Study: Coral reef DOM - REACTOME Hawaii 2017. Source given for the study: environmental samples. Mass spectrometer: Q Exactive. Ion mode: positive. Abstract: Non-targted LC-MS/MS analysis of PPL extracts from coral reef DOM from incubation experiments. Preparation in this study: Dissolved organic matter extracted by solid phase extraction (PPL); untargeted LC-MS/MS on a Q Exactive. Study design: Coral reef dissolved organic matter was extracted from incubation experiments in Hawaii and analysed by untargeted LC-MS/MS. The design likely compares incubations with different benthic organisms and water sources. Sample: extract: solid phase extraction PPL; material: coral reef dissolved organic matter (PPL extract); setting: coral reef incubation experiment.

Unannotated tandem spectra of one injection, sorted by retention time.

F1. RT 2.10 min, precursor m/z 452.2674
m/e,Abund
223.1119,4
249.0913,2
251.1067,8
253.1225,24
281.1175,3
285.1491,2
294.1485,8
296.1641,15
326.1749,95
328.1908,15
339.2068,10
362.0580,12
364.0727,1
371.2332,100
407.1133,5
416.2908,5
434.1510,1
435.1399,1

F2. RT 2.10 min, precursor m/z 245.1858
m/e,Abund
83.0858,4
100.1121,100
101.0597,2
111.0442,3
117.1387,8
139.0863,2
209.1649,22
210.1488,5
227.1757,10
245.1861,100

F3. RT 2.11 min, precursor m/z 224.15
m/e,Abund
84.0809,3
102.0913,3
149.0599,2
179.0340,100
179.0700,38
192.1019,3
195.0288,3
197.0443,1
206.0811,2
224.1466,6

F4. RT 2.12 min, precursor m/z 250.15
m/e,Abund
86.0963,2
99.0918,4
105.0700,3
107.0492,27
116.1184,4
122.0812,2
127.0867,70
133.0648,2
144.1133,100
150.0917,5
151.0756,7
190.1227,2
204.1391,2
222.0414,2
232.0969,4
232.1351,2
233.1283,2

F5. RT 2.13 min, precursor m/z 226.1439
m/e,Abund
79.0543,2
91.0542,3
105.0699,11
133.0647,22
149.0597,3
151.0753,47
163.0753,17
165.0911,1
181.0859,5
194.1176,6
208.1332,100
226.1436,4

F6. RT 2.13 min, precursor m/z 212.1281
m/e,Abund
79.0543,3
91.0543,5
103.0545,2
105.0699,20
121.0648,10
123.0806,2
133.0648,37
138.1281,2
149.0599,29
151.0396,5
151.0755,92
163.0755,40
167.0341,1
167.0593,2
167.0714,8
180.1020,1
181.0860,17
194.0817,3
194.1177,100
212.1260,5

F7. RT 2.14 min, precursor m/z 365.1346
m/e,Abund
85.0287,4
107.0490,3
130.0656,15
131.0728,4
144.0814,15
146.0600,8
156.0810,3
157.0759,9
159.0918,16
170.0596,4
172.0758,26
173.0716,4
178.0714,10
181.0760,4
184.0754,7
185.0709,3
186.0918,4
188.0706,27
203.0822,21
210.0919,13
226.0862,5
245.0922,39
257.0920,8
274.1072,15
275.1040,3
292.1172,11
301.1122,8
303.1332,4
305.1120,4
319.0888,3
319.1263,11
329.1106,12
347.0828,7
347.1245,29
347.1606,3
365.1349,100

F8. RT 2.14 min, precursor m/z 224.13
m/e,Abund
84.0809,3
102.0914,2
149.0599,2
179.0341,100
179.0700,38
192.1019,3
195.0289,3
197.0444,1
206.0811,2
224.1283,5

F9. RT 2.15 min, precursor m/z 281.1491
m/e,Abund
113.1072,1
147.1604,2
150.0549,1
157.1449,1
166.0723,1
178.0862,1
192.1021,1
208.0963,2
221.1284,1
235.1079,1
236.0926,2
245.1285,32
263.1038,2
263.1388,23
263.1850,1
264.0865,1
264.1235,1
281.1494,100

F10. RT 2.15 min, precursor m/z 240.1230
m/e,Abund
91.0544,1
103.0541,1
105.0698,2
107.0491,1
121.0649,14
133.0649,2
149.0600,4
150.0634,4
151.0756,4
165.0547,1
177.0202,2
177.0548,27
179.0704,2
194.1174,6
195.0292,2
195.0657,20
195.1212,19
208.0971,3
208.1331,3
222.0771,3
222.1127,100
222.1489,6
240.1209,8

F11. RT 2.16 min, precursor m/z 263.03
m/e,Abund
114.1026,2
157.1450,9
177.1023,1
216.9685,33
217.9719,100
245.0187,1
245.0923,2
245.1292,4
263.0292,50

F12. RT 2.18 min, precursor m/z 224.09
m/e,Abund
84.0809,3
102.0914,2
149.0599,2
179.0340,100
179.0699,35
192.1018,3
193.0496,1
195.0289,2
197.0444,1
206.0808,1
224.0924,41

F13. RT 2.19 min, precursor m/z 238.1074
m/e,Abund
84.0809,3
91.0542,2
102.0913,3
107.0487,2
135.0443,2
146.0965,1
175.0757,1
192.1011,3
193.0497,100
206.0814,4
220.0964,3
220.1339,1
238.1076,18

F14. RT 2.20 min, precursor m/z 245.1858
m/e,Abund
83.0857,5
100.1121,93
101.0598,2
111.0441,2
117.1386,7
139.0867,1
182.1541,2
209.1650,24
210.1491,5
227.1756,11
245.1860,100

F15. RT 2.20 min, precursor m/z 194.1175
m/e,Abund
77.0389,1
79.0545,5
87.0916,1
91.0542,4
93.0699,1
95.0494,2
103.0544,2
105.0699,17
107.0492,19
108.0526,7
113.1073,5
114.1108,2
121.0648,20
121.0885,1
123.0804,1
133.0648,12
133.9259,1
135.0441,23
148.1120,6
149.0598,33
149.9579,1
151.0754,46
152.0703,1
156.1494,1
162.0916,2
163.0390,10
163.0753,5
166.0866,1
167.0705,6
173.1762,5
174.1802,4
176.0711,2
176.1070,11
181.0857,2
194.1178,100

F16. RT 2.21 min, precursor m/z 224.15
m/e,Abund
84.0808,3
102.0914,3
149.0599,2
179.0340,100
179.0699,34
192.1018,3
193.0496,1
195.0289,2
197.0444,1
206.0809,1
215.1410,1
224.1465,7

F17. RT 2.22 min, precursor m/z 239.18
m/e,Abund
89.0598,11
105.0703,1
121.0648,7
133.0648,1
133.0860,5
148.0219,1
149.0599,19
151.0390,2
151.0756,4
167.0702,2
176.0166,46
176.1072,3
178.1228,2
193.0491,3
194.0275,4
194.0532,10
194.1178,100
207.1496,1
208.1336,2
221.0746,47
221.1304,2
221.1646,5
239.1786,5

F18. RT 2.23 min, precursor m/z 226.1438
m/e,Abund
79.0544,2
91.0542,3
103.0541,1
105.0699,11
133.0648,29
151.0754,41
163.0753,18
165.0911,2
181.0859,4
208.1332,100
226.1438,5

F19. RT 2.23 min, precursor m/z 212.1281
m/e,Abund
79.0544,4
91.0543,5
103.0541,2
105.0700,20
121.0648,1
123.0806,1
133.0649,40
149.0598,3
151.0392,2
151.0755,100
163.0755,46
181.0860,18
194.1177,56
212.1274,2

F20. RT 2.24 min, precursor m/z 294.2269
m/e,Abund
84.0809,5
86.0965,1
102.0914,42
117.0913,1
120.1020,1
160.1333,6
178.1441,2
218.1764,1
248.0927,1
276.1275,1
276.1638,1
276.2169,6
294.2283,100

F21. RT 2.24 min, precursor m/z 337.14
m/e,Abund
85.0283,3
99.0439,3
107.0494,3
109.0650,2
111.0439,3
113.0596,2
122.0606,2
135.0436,2
147.0474,10
157.1016,2
159.0812,2
171.0817,2
173.0954,2
183.1162,2
189.0907,2
201.0910,3
202.0862,3
202.1228,3
203.1071,3
217.0880,2
227.0696,2
227.1070,3
273.0858,3
273.1202,3
274.1060,3
276.1240,2
277.1156,4
291.0960,11
291.1331,13
292.1195,3
301.1157,8
319.0912,10
319.1288,33
319.1676,7
320.1149,4
337.1394,100

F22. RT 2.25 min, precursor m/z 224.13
m/e,Abund
84.0809,5
102.0914,3
149.0599,3
178.1225,1
179.0341,100
179.0701,33
192.1020,3
193.0499,2
195.0289,2
197.0449,2
206.0814,1
206.1173,1
224.1285,6

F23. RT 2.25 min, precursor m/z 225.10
m/e,Abund
84.0809,7
102.0913,6
105.0701,3
109.0648,1
121.0317,4
133.0651,4
136.0760,2
137.0603,1
148.0520,1
149.0603,8
150.0633,1
151.0755,12
162.0916,17
164.1069,1
165.0549,6
166.0866,1
178.1235,1
179.0341,27
179.0693,10
180.0115,3
180.0376,100
180.0737,35
180.1019,3
183.1136,1
193.1040,2
194.0533,1
194.1030,2
194.1195,6
196.0321,1
198.0481,1
203.0625,3
207.1141,5
207.1493,21
208.0976,1
208.1333,1

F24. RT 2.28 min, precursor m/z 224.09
m/e,Abund
84.0809,4
102.0914,4
149.0600,3
151.0755,1
160.1118,1
178.1225,2
179.0341,100
179.0700,31
192.1018,4
193.0498,2
195.0289,2
197.0446,1
206.0815,1
206.1174,2
224.0924,44

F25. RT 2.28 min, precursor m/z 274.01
m/e,Abund
228.9498,100
274.0072,50

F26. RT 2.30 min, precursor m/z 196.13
m/e,Abund
91.0543,4
119.0493,38
121.0649,7
133.0650,3
135.0441,2
137.0599,8
151.0396,2
151.0756,18
164.1072,100
165.0546,2
178.0864,2
178.1227,4
196.1327,6

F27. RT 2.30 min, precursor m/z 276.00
m/e,Abund
230.1174,1
230.9477,100
258.1226,3
258.1494,2

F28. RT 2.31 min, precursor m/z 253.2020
m/e,Abund
83.0492,1
84.0810,4
87.0918,27
104.1183,17
105.0701,1
107.0493,10
113.1074,34
130.1340,58
133.0652,2
147.1606,100
150.0915,21
151.0755,4
163.0751,1
194.0817,2
208.0973,1
208.1334,19
235.1140,3
236.1755,3
253.2023,46

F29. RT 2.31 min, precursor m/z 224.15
m/e,Abund
84.0810,5
102.0915,4
149.0601,3
179.0342,100
179.0702,34
192.1020,5
193.0497,2
195.0290,3
197.0445,1
206.1178,2
224.1466,7

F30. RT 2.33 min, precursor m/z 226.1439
m/e,Abund
79.0544,2
91.0543,3
103.0542,1
105.0700,12
133.0649,30
151.0755,40
163.0755,18
165.0912,1
181.0860,3
208.1334,100
226.1439,4
